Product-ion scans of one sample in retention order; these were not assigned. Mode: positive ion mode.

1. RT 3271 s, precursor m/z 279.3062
strong (>30%): 149.1381 219.1527 205.1277
medium (5-30%): 201.0587 223.2438 191.0365

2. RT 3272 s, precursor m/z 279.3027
strong (>30%): 149.1048 219.1256
medium (5-30%): 205.1329 201.0935 215.2140

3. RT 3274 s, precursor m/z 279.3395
strong (>30%): 149.1413 219.1280 205.1364
medium (5-30%): 201.1080

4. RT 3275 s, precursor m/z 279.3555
strong (>30%): 149.1321 219.0967 205.1022
medium (5-30%): 201.1462

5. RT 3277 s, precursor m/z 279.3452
strong (>30%): 149.1222 219.1522 205.1082
medium (5-30%): 201.1471

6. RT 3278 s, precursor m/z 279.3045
strong (>30%): 149.1406 219.1227 205.1027
medium (5-30%): 201.1076 191.1157
weak (<5%): 243.1480

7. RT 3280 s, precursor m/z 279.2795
strong (>30%): 149.0997 219.1319 205.1317
medium (5-30%): 201.0994 223.1664

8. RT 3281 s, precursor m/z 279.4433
strong (>30%): 149.1227 219.1132 205.1468
medium (5-30%): 201.1227 191.0736 223.0932

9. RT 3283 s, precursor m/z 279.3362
strong (>30%): 149.1180 219.1600 205.0793
medium (5-30%): 201.1383
weak (<5%): 190.9939

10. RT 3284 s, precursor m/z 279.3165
strong (>30%): 149.1199 219.1099 205.1541
medium (5-30%): 201.1895
weak (<5%): 223.1698

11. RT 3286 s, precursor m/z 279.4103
strong (>30%): 149.1508 219.1160 205.1279
medium (5-30%): 201.1048 223.2068

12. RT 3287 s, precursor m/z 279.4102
strong (>30%): 149.1108 219.1106 205.1348
medium (5-30%): 201.1081

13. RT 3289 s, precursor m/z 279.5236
strong (>30%): 149.1020 219.1316 205.0906
medium (5-30%): 201.1950

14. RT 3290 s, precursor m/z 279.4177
strong (>30%): 149.1155 219.1323 205.1360
medium (5-30%): 201.1179 223.1138
weak (<5%): 215.2421 191.1349

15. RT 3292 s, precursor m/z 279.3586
strong (>30%): 149.1114 219.1202 205.1553
medium (5-30%): 261.2020
weak (<5%): 243.0859

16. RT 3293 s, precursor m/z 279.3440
strong (>30%): 149.1147 219.1223 205.1413
medium (5-30%): 237.9919

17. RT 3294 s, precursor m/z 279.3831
strong (>30%): 149.1510 219.1171
medium (5-30%): 205.1329 201.1368
weak (<5%): 223.1898

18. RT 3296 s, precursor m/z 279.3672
strong (>30%): 149.1370 205.0987 219.0794
medium (5-30%): 201.2009 191.0307
weak (<5%): 223.2401 260.2418 219.2374

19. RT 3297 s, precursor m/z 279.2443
strong (>30%): 219.1089 149.1189 205.1733
medium (5-30%): 201.1521
weak (<5%): 223.1609

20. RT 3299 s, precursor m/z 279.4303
strong (>30%): 149.1169 205.1494 219.0888
medium (5-30%): 201.1316 191.0608
weak (<5%): 261.1169

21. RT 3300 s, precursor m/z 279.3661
strong (>30%): 149.1129 219.1533 205.0968
medium (5-30%): 201.1167

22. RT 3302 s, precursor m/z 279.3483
strong (>30%): 205.1518 149.1191 219.1418
medium (5-30%): 201.1039 202.1482 167.0819 223.0651

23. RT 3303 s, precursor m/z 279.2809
strong (>30%): 149.1190 219.1427 205.1730
medium (5-30%): 189.9920 191.1728
weak (<5%): 215.2107

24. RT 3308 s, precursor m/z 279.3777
strong (>30%): 149.1037 219.1587 205.1217
medium (5-30%): 201.1341

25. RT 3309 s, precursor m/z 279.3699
strong (>30%): 149.1151 219.1335 205.1358
medium (5-30%): 201.1126 223.1802

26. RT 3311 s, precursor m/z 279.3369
strong (>30%): 149.1208 205.1438 219.1379
medium (5-30%): 201.1298

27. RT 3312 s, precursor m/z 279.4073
strong (>30%): 149.1172 219.1142 205.1146
medium (5-30%): 223.1357 201.1357
weak (<5%): 180.8669

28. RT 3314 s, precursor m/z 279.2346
strong (>30%): 149.1409 205.1324 219.1411
medium (5-30%): 201.1547 204.8095

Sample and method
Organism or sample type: Chlosyne lacinia
Method: positive mode, ion trap
Extract: methanol:water 7:3
Data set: C.lacinia e T. diversifolia
Tags: LC-MS, Chlosyne lacinia, Tithonia diversifolia
